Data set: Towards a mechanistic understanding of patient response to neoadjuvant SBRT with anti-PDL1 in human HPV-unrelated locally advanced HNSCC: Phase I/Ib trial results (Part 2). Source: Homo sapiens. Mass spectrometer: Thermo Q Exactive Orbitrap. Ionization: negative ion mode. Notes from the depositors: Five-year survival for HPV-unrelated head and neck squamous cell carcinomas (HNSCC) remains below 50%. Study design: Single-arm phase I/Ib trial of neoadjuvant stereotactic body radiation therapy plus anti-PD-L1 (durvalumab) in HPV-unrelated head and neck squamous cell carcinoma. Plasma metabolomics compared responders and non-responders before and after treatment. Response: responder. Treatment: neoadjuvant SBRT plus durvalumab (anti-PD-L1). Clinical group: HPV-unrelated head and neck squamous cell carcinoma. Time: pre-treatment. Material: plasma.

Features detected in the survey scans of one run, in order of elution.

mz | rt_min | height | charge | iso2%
180.972 | 1.80 | 1.3e4 | - | -
399.186 | 1.80 | 1.0e4 | - | -
342.998 | 1.80 | 9.1e3 | - | -
300.043 | 1.80 | 6.9e4 | - | -
363.061 | 1.80 | 6.6e4 | - | -
267.073 | 1.80 | 5.4e4 | - | -
160.934 | 1.80 | 5.2e4 | - | -
377.022 | 1.80 | 4.7e4 | - | -
248.165 | 1.80 | 4.1e4 | - | -
118.926 | 1.80 | 3.6e4 | - | -
273.171 | 1.80 | 3.0e4 | - | -
234.150 | 1.80 | 2.2e4 | - | -
225.007 | 1.80 | 2.2e4 | - | -
209.085 | 1.80 | 2.2e4 | - | -
76.968 | 1.80 | 1.9e4 | - | -
159.938 | 1.80 | 1.9e4 | - | -
196.842 | 1.80 | 1.4e4 | - | -
327.181 | 1.80 | 1.4e4 | - | -
94.924 | 1.80 | 1.4e4 | - | -
191.071 | 1.80 | 1.2e4 | - | -
146.024 | 1.81 | 1.6e5 | 1 | -
117.927 | 1.81 | 1.4e5 | - | -
123.055 | 1.81 | 1.1e5 | - | -
345.050 | 1.81 | 1.0e5 | 1 | 11
205.086 | 1.81 | 9.9e4 | - | -
213.113 | 1.81 | 9.0e4 | - | -
115.919 | 1.81 | 7.2e4 | - | -
301.041 | 1.81 | 5.0e4 | - | -
225.113 | 1.81 | 4.7e4 | - | -
168.102 | 1.81 | 3.5e4 | - | -
590.346 | 1.81 | 3.2e4 | - | -
197.118 | 1.81 | 2.8e4 | - | -
287.150 | 1.81 | 2.8e4 | - | -
297.065 | 1.81 | 2.7e4 | - | -
342.000 | 1.81 | 2.6e4 | - | -
329.109 | 1.81 | 2.3e4 | - | -
341.003 | 1.81 | 2.2e4 | - | -
307.053 | 1.81 | 2.1e4 | - | -
339.003 | 1.81 | 2.0e4 | - | -
163.839 | 1.81 | 1.7e4 | - | -
255.088 | 1.81 | 1.7e4 | - | -
136.039 | 1.81 | 1.5e4 | - | -
135.970 | 1.81 | 1.3e4 | - | -
281.088 | 1.81 | 1.3e4 | - | -
165.836 | 1.81 | 1.3e4 | - | -
155.082 | 1.81 | 1.2e4 | - | -
498.290 | 1.82 | 9.7e4 | 1 | -
427.216 | 1.82 | 5.7e4 | - | -
443.141 | 1.82 | 4.6e4 | 1 | -
371.190 | 1.82 | 4.6e4 | - | -
211.097 | 1.82 | 4.3e4 | - | -
276.054 | 1.82 | 3.2e4 | - | -
208.105 | 1.82 | 3.0e4 | - | -
297.134 | 1.82 | 2.6e4 | - | -
265.093 | 1.82 | 2.1e4 | - | -
302.073 | 1.82 | 2.0e4 | - | -
307.065 | 1.82 | 1.3e4 | - | -
604.362 | 1.82 | 1.2e4 | - | -
237.112 | 1.83 | 1.9e4 | - | -
295.155 | 1.83 | 1.9e4 | - | -
716.266 | 1.83 | 1.1e4 | - | -
302.197 | 1.83 | 1.0e4 | - | -
244.908 | 1.83 | 8.1e4 | - | -
165.091 | 1.83 | 3.2e4 | - | -
183.138 | 1.83 | 3.0e4 | - | -
279.048 | 1.83 | 8.8e3 | - | -
278.055 | 1.83 | 7.7e3 | - | -
92.926 | 1.84 | 2.0e4 | - | -
425.201 | 1.84 | 1.7e4 | - | -
188.071 | 1.85 | 1.0e5 | - | -
195.102 | 1.85 | 6.8e4 | - | -
564.331 | 1.85 | 3.9e4 | - | -
287.186 | 1.85 | 1.8e4 | - | -
253.108 | 1.85 | 1.3e4 | - | -
132.867 | 1.85 | 9.2e3 | - | -
401.916 | 1.85 | 8.4e3 | - | -
227.128 | 1.86 | 1.4e5 | 1 | -
304.213 | 1.86 | 1.0e5 | - | -
149.060 | 1.86 | 1.0e5 | - | -
272.187 | 1.86 | 6.6e4 | - | -
135.044 | 1.86 | 5.1e4 | - | -
226.181 | 1.86 | 4.5e4 | - | -
286.202 | 1.86 | 4.5e4 | - | -
135.894 | 1.86 | 4.4e4 | - | -
153.867 | 1.86 | 2.4e4 | - | -
132.899 | 1.86 | 1.9e4 | - | -
205.106 | 1.86 | 1.6e4 | - | -
305.033 | 1.86 | 1.5e4 | - | -
136.015 | 1.86 | 1.4e4 | - | -
201.025 | 1.86 | 1.4e4 | - | -
399.919 | 1.86 | 1.2e4 | - | -
118.931 | 1.86 | 1.1e4 | - | -
118.028 | 1.86 | 1.1e4 | - | -
189.094 | 1.86 | 1.0e4 | - | -
259.191 | 1.86 | 9.9e3 | - | -
147.055 | 1.86 | 9.1e3 | - | -
341.197 | 1.86 | 8.4e3 | - | -
251.129 | 1.86 | 5.2e4 | - | -
213.149 | 1.86 | 4.0e4 | - | -
134.024 | 1.86 | 1.5e4 | - | -
